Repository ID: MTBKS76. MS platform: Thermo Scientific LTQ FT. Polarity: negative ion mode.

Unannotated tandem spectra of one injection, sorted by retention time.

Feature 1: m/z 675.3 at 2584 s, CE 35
221.1   12
262.8   33
495.1   24
573.1   100
574.3   23
627.6   11
629.0   31
630.1   16
631.0   18
657.3   10

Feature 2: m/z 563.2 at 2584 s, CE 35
495.0   5
515.8   6
519.1   100

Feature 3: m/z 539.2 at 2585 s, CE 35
482.9   2
491.9   3
492.8   4
493.8   3
495.0   100
496.8   2

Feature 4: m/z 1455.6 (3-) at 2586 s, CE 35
1416.2   71
1418.9   51
1422.4   73
1423.3   71
1426.3   61
1427.2   58
1428.0   78
1428.9   80
1432.8   57
1434.3   100

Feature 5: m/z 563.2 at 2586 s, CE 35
493.7   3
494.8   8
495.6   2
504.7   2
515.7   7
517.0   3
517.9   2
519.1   100

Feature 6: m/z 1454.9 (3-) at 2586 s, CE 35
1411.7   28
1416.3   88
1419.3   40
1422.5   73
1426.5   71
1427.6   99
1428.8   58
1432.7   73
1433.6   54
1434.3   100

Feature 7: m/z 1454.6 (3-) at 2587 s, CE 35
1416.5   76
1417.6   34
1421.8   38
1422.7   61
1426.5   55
1427.5   60
1428.2   35
1432.6   34
1433.8   100
1434.6   33

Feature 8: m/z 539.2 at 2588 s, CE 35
304.2   2
320.6   2
469.9   2
470.9   3
480.6   2
482.8   3
493.2   2
495.1   100
497.0   2

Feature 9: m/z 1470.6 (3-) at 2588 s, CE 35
1433.0   79
1435.2   48
1436.2   71
1437.3   71
1442.1   82
1443.0   84
1443.9   67
1445.8   66
1446.8   100
1447.8   89

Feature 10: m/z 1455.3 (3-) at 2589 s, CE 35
1416.1   63
1417.2   51
1418.9   67
1422.7   52
1426.6   52
1427.6   100
1428.8   60
1433.1   98
1433.9   81
1434.7   53

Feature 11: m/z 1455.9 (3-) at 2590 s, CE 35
1416.6   61
1417.7   48
1422.7   47
1423.5   57
1427.1   65
1427.9   100
1429.0   55
1432.9   62
1433.7   97
1434.5   85

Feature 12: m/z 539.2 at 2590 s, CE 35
349.1   4
470.7   5
472.0   4
480.8   7
482.9   6
492.0   10
494.4   14
495.0   100
495.9   5
496.8   11

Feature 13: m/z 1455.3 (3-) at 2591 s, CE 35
1416.1   62
1417.0   38
1422.3   37
1426.3   52
1427.5   100
1428.5   39
1432.1   29
1433.3   68
1434.3   66
1437.8   36

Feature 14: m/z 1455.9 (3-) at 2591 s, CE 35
1413.3   47
1416.2   52
1417.2   47
1421.9   46
1422.8   42
1427.2   100
1428.1   58
1429.1   49
1432.8   60
1434.3   65

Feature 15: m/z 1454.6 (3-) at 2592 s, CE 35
1416.0   95
1417.0   45
1421.7   45
1422.7   61
1426.1   52
1427.2   100
1428.0   54
1429.1   56
1433.0   43
1433.8   84

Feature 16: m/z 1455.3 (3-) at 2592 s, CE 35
1415.8   49
1417.2   44
1419.1   42
1422.4   85
1423.3   70
1426.6   63
1427.6   100
1428.5   51
1433.3   87
1434.2   84

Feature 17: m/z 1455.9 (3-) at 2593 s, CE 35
1413.2   37
1416.7   48
1422.5   47
1423.2   39
1426.8   50
1427.7   85
1428.8   36
1433.3   36
1434.2   100
1435.1   33

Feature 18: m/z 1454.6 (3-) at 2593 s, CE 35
1401.3   30
1412.7   32
1416.3   69
1422.2   78
1422.9   44
1426.4   68
1427.6   100
1432.2   37
1433.8   87
1434.4   30

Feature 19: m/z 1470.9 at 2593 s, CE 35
1422.6   53
1433.1   61
1434.1   61
1436.3   71
1437.7   66
1441.9   58
1443.8   79
1446.1   71
1447.2   78
1448.1   100

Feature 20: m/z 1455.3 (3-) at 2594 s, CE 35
1415.9   60
1417.4   49
1422.1   67
1423.1   71
1426.3   52
1427.1   63
1428.1   68
1432.4   50
1433.6   100
1434.6   73

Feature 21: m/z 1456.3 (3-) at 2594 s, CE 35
1413.2   33
1416.4   63
1417.3   36
1422.4   43
1423.4   61
1426.6   35
1427.6   100
1428.6   38
1433.1   64
1434.1   86

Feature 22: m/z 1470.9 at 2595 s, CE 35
1433.2   32
1435.8   51
1436.7   72
1437.6   44
1442.1   50
1443.0   43
1444.0   72
1445.8   40
1446.9   100
1447.8   71

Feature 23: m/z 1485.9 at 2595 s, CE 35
1440.8   15
1441.6   14
1447.5   24
1448.3   18
1449.1   19
1451.1   12
1456.3   100
1461.6   34
1462.7   66
1463.7   19

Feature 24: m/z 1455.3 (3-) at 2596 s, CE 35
1415.9   44
1416.7   27
1417.6   28
1422.3   44
1423.2   48
1426.3   33
1427.7   100
1428.8   51
1433.4   52
1434.4   86

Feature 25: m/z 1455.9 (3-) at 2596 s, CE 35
1416.8   54
1421.9   46
1422.8   37
1426.4   29
1427.4   52
1428.5   56
1429.5   27
1432.7   25
1434.1   100
1437.7   27

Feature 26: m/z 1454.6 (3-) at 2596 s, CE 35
1410.6   35
1416.5   90
1422.2   90
1423.1   55
1426.1   50
1426.8   80
1427.8   90
1428.8   49
1433.4   100
1434.2   76

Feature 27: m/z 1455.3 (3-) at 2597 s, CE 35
1416.4   45
1417.2   34
1419.3   34
1422.7   42
1426.4   39
1427.5   68
1428.4   40
1429.4   33
1433.1   37
1434.2   100

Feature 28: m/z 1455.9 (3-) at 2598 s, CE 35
1415.9   28
1416.8   39
1417.8   27
1418.9   36
1422.8   50
1427.3   65
1428.2   33
1429.1   43
1432.9   45
1434.1   100

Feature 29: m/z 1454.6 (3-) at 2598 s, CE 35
1416.0   39
1416.7   93
1419.3   38
1422.6   97
1426.6   100
1427.6   100
1428.5   50
1431.8   40
1433.7   98
1434.4   65

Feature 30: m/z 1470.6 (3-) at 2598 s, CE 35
1433.1   55
1435.7   51
1436.8   80
1437.7   46
1440.5   46
1442.4   53
1443.3   65
1446.2   51
1447.1   100
1448.1   80

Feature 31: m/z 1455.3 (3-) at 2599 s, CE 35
1413.0   65
1416.0   57
1416.7   64
1422.3   86
1423.0   60
1427.0   69
1427.8   93
1428.9   58
1433.4   100
1434.4   85

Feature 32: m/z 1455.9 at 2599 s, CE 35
1415.9   63
1416.8   85
1417.9   48
1422.1   56
1423.6   64
1426.6   77
1428.2   100
1432.8   72
1433.6   74
1434.3   83

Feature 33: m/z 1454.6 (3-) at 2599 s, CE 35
1416.0   80
1416.9   72
1418.9   62
1421.9   76
1423.0   97
1427.1   78
1427.8   100
1428.8   79
1433.6   98
1434.5   80

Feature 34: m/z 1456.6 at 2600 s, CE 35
1417.2   54
1422.2   50
1423.2   45
1426.2   50
1427.2   65
1428.1   54
1432.6   43
1433.7   100
1434.7   57
1437.6   52

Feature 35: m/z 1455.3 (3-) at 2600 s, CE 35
1416.6   65
1417.4   30
1422.2   49
1423.1   52
1426.9   55
1427.8   50
1428.7   34
1432.2   31
1433.3   45
1434.3   100

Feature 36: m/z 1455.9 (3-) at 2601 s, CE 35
1416.6   39
1422.4   50
1423.2   38
1426.8   72
1427.8   100
1429.0   48
1433.0   67
1434.0   99
1434.9   43
1437.7   37

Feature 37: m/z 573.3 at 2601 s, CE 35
203.1   10
217.1   23
265.1   11
349.0   9
363.3   19
364.3   6
411.2   38
412.3   12
555.2   100
556.3   41

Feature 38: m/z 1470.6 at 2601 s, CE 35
1431.4   47
1432.4   42
1433.4   44
1435.3   31
1437.2   43
1441.8   67
1443.5   40
1445.6   44
1446.8   100
1448.1   40

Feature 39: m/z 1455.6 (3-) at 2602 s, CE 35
1413.0   40
1417.0   37
1422.5   59
1426.3   36
1427.1   35
1428.0   80
1429.1   39
1432.0   33
1433.1   47
1434.5   100

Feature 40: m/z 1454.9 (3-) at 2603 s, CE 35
1416.2   57
1417.2   55
1422.5   69
1426.3   41
1427.2   52
1427.9   40
1428.7   51
1432.2   44
1433.8   100
1434.6   33

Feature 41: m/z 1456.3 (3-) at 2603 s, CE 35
1413.1   48
1416.5   61
1417.4   53
1422.6   75
1427.2   67
1428.1   84
1429.1   47
1433.3   85
1434.2   100
1435.1   61

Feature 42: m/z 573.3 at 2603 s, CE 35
203.1   7
217.1   24
247.1   5
265.1   12
349.1   7
363.3   26
364.2   5
411.2   38
555.2   100
556.2   30

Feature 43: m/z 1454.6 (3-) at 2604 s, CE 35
1413.2   61
1415.9   56
1416.8   85
1422.2   94
1422.9   62
1426.6   50
1427.5   100
1428.5   60
1433.2   80
1434.1   92

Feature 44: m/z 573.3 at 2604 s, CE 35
203.1   7
217.1   17
247.2   7
265.1   9
347.7   7
363.3   20
411.2   35
412.1   9
555.2   100
556.2   33

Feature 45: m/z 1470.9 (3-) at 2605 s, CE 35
1432.9   45
1435.6   43
1436.7   59
1437.6   46
1442.2   69
1443.2   65
1444.0   62
1445.6   38
1446.8   96
1448.1   100

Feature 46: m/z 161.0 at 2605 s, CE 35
59.2   5
82.9   4
87.0   6
92.5   5
112.9   6
114.9   10
116.9   7
124.9   47
130.8   16
160.8   100

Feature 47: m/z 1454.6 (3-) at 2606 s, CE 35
1416.6   54
1418.7   46
1419.6   40
1422.5   68
1423.3   41
1426.6   63
1427.5   62
1428.5   58
1433.7   100
1434.5   69

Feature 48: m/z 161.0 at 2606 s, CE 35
58.9   5
72.9   6
100.9   8
112.9   23
115.1   4
116.9   4
124.9   50
130.9   7
143.0   8
160.8   100

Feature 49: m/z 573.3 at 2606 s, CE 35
203.2   20
217.2   17
265.2   13
349.1   15
363.2   23
411.2   37
412.3   13
526.9   13
555.2   100
556.3   39

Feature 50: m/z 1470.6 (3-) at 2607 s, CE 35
1433.4   49
1436.1   88
1437.3   69
1442.0   80
1443.1   81
1443.9   45
1446.0   45
1447.1   90
1447.9   100
1448.6   56

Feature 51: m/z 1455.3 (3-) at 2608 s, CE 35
1416.2   90
1417.1   48
1421.9   45
1422.6   82
1427.0   81
1428.0   81
1428.9   63
1432.1   55
1433.8   100
1434.6   74

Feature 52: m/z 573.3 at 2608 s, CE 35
217.2   24
265.2   12
347.8   10
349.2   10
363.2   21
411.2   41
504.8   9
528.2   13
555.2   100
556.2   30

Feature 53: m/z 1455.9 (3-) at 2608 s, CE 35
1416.2   70
1422.1   62
1423.0   81
1426.2   45
1427.2   100
1428.2   75
1429.1   85
1432.9   56
1433.7   90
1434.6   88

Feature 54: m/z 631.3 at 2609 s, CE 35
262.9   30
411.2   32
469.2   100
490.7   35
573.1   86
574.1   48
583.6   31
584.5   31
613.2   69
614.3   30

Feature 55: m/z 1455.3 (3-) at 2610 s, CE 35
1401.5   20
1415.9   21
1416.6   40
1422.2   37
1423.1   38
1426.7   22
1427.5   46
1428.6   70
1433.5   100
1434.4   70

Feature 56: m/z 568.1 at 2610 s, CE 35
207.0   16
304.0   12
347.9   100
484.2   6
498.4   5
500.7   11
520.8   7
521.8   7
522.9   7
525.0   5

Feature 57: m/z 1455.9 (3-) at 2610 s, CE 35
1416.3   41
1417.1   31
1422.6   37
1423.4   43
1426.1   34
1427.2   36
1428.0   71
1429.3   49
1433.7   100
1434.6   35

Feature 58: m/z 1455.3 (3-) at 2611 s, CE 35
1416.3   70
1417.0   44
1421.7   39
1423.1   77
1426.2   49
1427.3   100
1428.6   46
1432.5   49
1433.3   47
1434.2   77

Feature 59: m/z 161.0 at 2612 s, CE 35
88.8   9
92.7   4
113.0   9
115.7   3
116.9   5
124.8   52
131.0   11
133.0   4
143.1   7
160.8   100

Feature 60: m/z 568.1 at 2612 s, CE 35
207.0   17
304.0   11
347.8   100
348.7   5
430.9   3
500.6   8
510.6   5
520.8   5
523.0   6
524.6   3

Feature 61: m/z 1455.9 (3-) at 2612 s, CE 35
1416.7   47
1419.6   31
1422.5   42
1423.5   51
1426.6   37
1427.4   62
1428.4   55
1432.9   63
1434.0   100
1437.7   31

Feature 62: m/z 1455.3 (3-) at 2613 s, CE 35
1416.1   64
1417.1   63
1422.4   80
1423.4   86
1426.9   71
1427.7   96
1428.7   75
1432.7   73
1433.8   100
1434.6   58

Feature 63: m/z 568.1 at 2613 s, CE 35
207.0   19
218.8   3
304.1   13
347.9   100
483.2   4
498.5   5
500.8   10
510.8   4
520.9   6
521.8   6

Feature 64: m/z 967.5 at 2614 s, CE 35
921.3   100
922.2   4

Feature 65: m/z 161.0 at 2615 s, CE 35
97.0   8
112.9   9
114.8   3
117.9   2
124.9   41
125.7   2
130.8   17
131.9   3
142.8   3
161.0   100

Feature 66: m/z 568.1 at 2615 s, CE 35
207.1   15
218.9   3
304.1   11
347.8   100
482.9   4
499.0   3
500.9   14
510.7   5
521.4   5
522.1   5

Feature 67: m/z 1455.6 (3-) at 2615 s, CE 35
1416.5   68
1417.5   48
1422.0   58
1423.4   49
1426.5   56
1428.1   99
1429.0   50
1432.8   47
1433.9   100
1434.8   64

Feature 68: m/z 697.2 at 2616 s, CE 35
347.9   57
593.0   53
599.3   100
600.3   49
601.5   34
638.7   58
640.7   48
649.5   39
652.3   29
653.0   66

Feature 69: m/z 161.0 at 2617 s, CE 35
59.0   7
73.1   4
92.7   4
98.9   4
100.8   5
114.9   4
124.9   70
126.6   5
130.9   17
160.9   100

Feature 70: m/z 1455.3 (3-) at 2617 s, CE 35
1416.2   52
1417.0   43
1418.7   41
1422.3   78
1423.4   43
1426.7   51
1427.6   99
1428.6   53
1433.4   63
1434.3   100

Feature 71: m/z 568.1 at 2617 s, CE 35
207.0   13
218.9   4
304.0   16
348.0   100
483.1   5
488.2   3
499.7   4
500.6   3
521.8   4
522.7   3

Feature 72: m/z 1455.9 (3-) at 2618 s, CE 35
1416.8   66
1417.6   40
1422.5   54
1423.4   38
1427.1   85
1428.1   65
1429.0   54
1433.0   59
1434.0   100
1434.8   70

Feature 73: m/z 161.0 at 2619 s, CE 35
85.0   5
92.8   20
100.8   7
112.8   6
115.0   6
124.9   33
126.9   13
131.0   22
142.9   7
161.0   100

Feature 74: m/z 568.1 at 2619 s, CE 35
207.0   22
304.0   16
347.8   100
348.6   8
483.5   4
498.8   3
500.8   5
520.5   3
521.8   6
522.7   3

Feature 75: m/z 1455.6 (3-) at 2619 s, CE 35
1416.5   66
1419.4   43
1422.3   68
1426.7   69
1427.6   68
1428.6   45
1432.2   38
1433.1   54
1434.0   100
1434.8   63

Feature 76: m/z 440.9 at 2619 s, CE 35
160.8   10
162.8   11
218.9   100
219.9   12
220.9   95
221.9   8
286.9   12
288.7   8
372.7   20
394.4   8

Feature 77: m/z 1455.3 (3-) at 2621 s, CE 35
1413.0   34
1416.4   56
1420.9   34
1422.2   46
1423.0   51
1426.6   50
1427.7   100
1428.6   36
1433.7   44
1434.5   54

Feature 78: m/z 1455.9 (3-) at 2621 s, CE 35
1412.7   43
1416.5   80
1418.7   40
1422.2   62
1423.0   40
1426.8   91
1427.6   64
1428.6   88
1433.6   100
1434.4   95

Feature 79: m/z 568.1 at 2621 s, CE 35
207.0   15
218.9   4
304.2   16
347.8   100
348.9   4
499.8   4
500.9   7
510.8   2
520.7   7
522.8   4

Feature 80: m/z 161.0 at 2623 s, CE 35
58.8   3
84.8   5
112.9   7
115.9   6
116.9   4
124.9   75
126.1   4
126.9   10
130.9   6
160.8   100

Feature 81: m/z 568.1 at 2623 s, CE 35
207.0   27
218.9   3
304.1   24
322.9   3
347.8   100
348.8   5
499.0   3
500.2   4
501.0   5
521.6   5

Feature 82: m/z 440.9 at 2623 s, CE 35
160.8   13
162.9   9
218.9   98
220.0   21
220.9   100
221.9   8
286.9   17
288.9   9
372.7   26
394.5   13

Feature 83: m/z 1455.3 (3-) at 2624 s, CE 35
1416.3   46
1417.2   53
1419.1   53
1422.6   67
1426.6   46
1427.2   43
1427.9   46
1428.9   75
1432.9   54
1433.9   100

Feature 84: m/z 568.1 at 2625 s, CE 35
207.0   13
304.0   19
324.9   3
347.8   100
348.5   3
500.7   13
508.9   4
521.9   4
522.9   4
549.7   4

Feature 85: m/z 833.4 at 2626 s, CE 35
590.9   5
599.2   100
600.3   23
686.0   5
695.2   5
697.2   4
764.5   6
786.8   8
787.7   6
801.1   6

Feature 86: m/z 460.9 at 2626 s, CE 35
161.0   8
218.9   8
393.0   5
402.8   100
403.9   14
413.7   7
414.7   7
416.0   5
431.6   2

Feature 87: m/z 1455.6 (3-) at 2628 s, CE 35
1416.1   59
1417.1   63
1419.4   46
1421.9   63
1423.0   83
1426.3   43
1427.2   85
1428.8   69
1433.4   100
1434.4   74

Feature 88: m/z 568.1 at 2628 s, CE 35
207.0   19
304.1   15
347.8   100
348.8   4
498.7   4
499.7   3
500.8   11
508.8   4
521.1   5
521.9   4

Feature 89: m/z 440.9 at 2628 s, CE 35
161.0   11
162.8   8
218.9   100
219.9   14
220.8   83
286.8   15
305.0   6
372.7   28
394.8   7
421.0   6

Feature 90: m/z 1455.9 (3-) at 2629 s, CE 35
1416.6   100
1422.3   44
1423.0   61
1426.4   50
1427.1   49
1427.7   92
1428.4   54
1429.9   45
1433.1   89
1434.5   89

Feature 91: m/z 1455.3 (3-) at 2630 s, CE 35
1416.1   41
1416.8   52
1422.5   72
1423.3   50
1426.9   77
1427.9   100
1429.0   58
1432.7   40
1433.4   87
1434.4   93

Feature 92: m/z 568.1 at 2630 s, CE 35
207.1   24
218.9   4
301.0   5
304.0   13
347.8   100
348.9   4
500.8   15
521.0   5
521.8   7
522.7   3

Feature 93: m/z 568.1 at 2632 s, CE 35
207.0   20
219.0   4
301.1   3
304.0   15
347.8   100
348.9   3
498.7   4
500.7   7
521.1   3
521.9   7

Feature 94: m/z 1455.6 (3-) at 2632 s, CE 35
1416.0   42
1416.8   54
1422.3   54
1423.1   63
1426.9   96
1427.8   86
1428.7   50
1432.6   39
1433.4   86
1434.3   100

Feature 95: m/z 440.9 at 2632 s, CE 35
161.0   12
162.9   9
218.9   100
219.9   20
220.9   89
286.9   17
288.9   8
372.7   16
394.7   7
395.8   9

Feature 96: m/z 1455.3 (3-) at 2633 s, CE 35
1412.6   43
1416.5   83
1422.1   65
1422.9   72
1427.1   100
1428.1   82
1429.0   61
1433.0   54
1433.8   83
1434.6   70

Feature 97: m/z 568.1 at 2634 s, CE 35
207.1   19
218.9   4
301.0   4
304.1   16
347.8   100
348.9   4
444.9   4
500.7   12
520.4   5
521.5   7

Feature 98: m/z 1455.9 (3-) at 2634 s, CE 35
1412.4   59
1416.5   69
1422.1   54
1422.9   52
1426.6   65
1427.5   72
1428.3   55
1433.2   99
1434.0   84
1434.8   100

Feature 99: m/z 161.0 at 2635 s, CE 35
84.9   7
86.9   3
101.1   5
116.2   7
124.9   51
126.0   4
129.1   4
131.2   13
142.9   10
161.0   100

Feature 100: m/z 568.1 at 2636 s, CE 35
207.1   17
218.9   5
304.0   20
347.9   100
348.6   3
499.1   5
500.8   12
508.8   5
521.9   5
523.0   4

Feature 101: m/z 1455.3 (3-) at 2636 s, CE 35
1416.6   71
1421.9   44
1422.8   72
1425.8   42
1427.0   78
1427.9   100
1429.1   55
1432.6   54
1433.7   68
1434.5   89

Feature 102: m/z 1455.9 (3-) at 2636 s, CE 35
1415.9   50
1421.8   68
1422.8   76
1423.8   68
1426.7   64
1427.6   100
1428.9   63
1433.3   100
1434.1   88
1434.8   57

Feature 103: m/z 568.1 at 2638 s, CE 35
207.0   19
218.8   4
304.0   17
347.8   100
348.9   7
499.8   4
500.8   9
508.7   3
521.8   4
522.6   3

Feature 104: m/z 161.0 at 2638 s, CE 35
89.1   4
100.9   5
113.0   9
115.9   3
116.9   3
124.8   40
126.9   4
131.0   17
142.8   4
160.9   100

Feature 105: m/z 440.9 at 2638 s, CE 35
161.0   11
163.0   6
218.9   100
220.0   17
220.9   76
286.9   9
288.9   5
371.8   5
372.8   17
396.3   11

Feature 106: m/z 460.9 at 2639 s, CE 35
161.0   5
207.1   2
218.8   12
392.9   3
402.7   100
403.8   16
413.9   4
414.8   4
415.8   5

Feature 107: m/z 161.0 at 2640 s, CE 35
72.9   2
88.1   2
113.0   6
115.0   4
116.9   4
124.9   36
131.0   12
133.8   2
142.8   2
160.9   100

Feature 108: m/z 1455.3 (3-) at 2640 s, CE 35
1412.2   37
1416.1   49
1422.2   50
1423.0   47
1426.2   49
1427.4   100
1428.4   34
1432.5   35
1433.5   82
1434.4   85

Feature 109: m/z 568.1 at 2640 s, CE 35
207.0   16
219.0   5
304.1   13
322.6   3
347.9   100
498.7   3
500.7   7
521.8   3
523.2   3
524.3   2

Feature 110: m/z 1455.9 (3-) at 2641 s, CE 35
1416.0   67
1417.4   56
1422.5   100
1423.5   55
1426.8   83
1427.7   79
1428.5   62
1433.2   95
1434.1   95
1435.0   85

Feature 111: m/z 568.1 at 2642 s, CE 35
207.0   17
218.8   3
304.1   16
322.8   4
347.8   100
415.6   4
498.7   5
500.6   10
510.8   6
521.8   4

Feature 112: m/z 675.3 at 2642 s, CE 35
487.1   75
488.1   32
573.1   100
574.1   33
590.2   33
601.0   23
628.5   38
629.4   33
631.8   19
657.3   25

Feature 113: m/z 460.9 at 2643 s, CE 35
160.9   3
218.8   11
392.9   4
402.8   100
403.9   13
414.0   8
414.8   5
415.9   6
416.8   3

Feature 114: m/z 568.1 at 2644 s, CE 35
207.0   20
304.0   15
347.8   100
348.7   4
432.7   5
498.8   4
500.9   5
506.0   4
520.2   4
521.5   9

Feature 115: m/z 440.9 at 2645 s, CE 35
160.9   12
162.9   8
218.9   100
220.1   29
221.0   72
286.9   15
288.9   11
372.8   26
395.6   9
396.6   6

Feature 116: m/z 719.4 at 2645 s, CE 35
539.2   18
557.2   98
558.2   26
578.1   16
649.2   23
650.3   14
652.0   22
673.8   12
701.2   100
702.4   37

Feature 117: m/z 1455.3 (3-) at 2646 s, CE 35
1413.0   50
1416.1   75
1416.7   64
1418.7   53
1422.5   62
1423.2   89
1427.2   85
1428.2   90
1432.8   95
1434.3   100

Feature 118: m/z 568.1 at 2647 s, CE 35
207.0   13
218.9   6
304.1   16
347.8   100
348.9   3
500.7   14
509.0   4
521.8   3
523.0   5
524.7   3
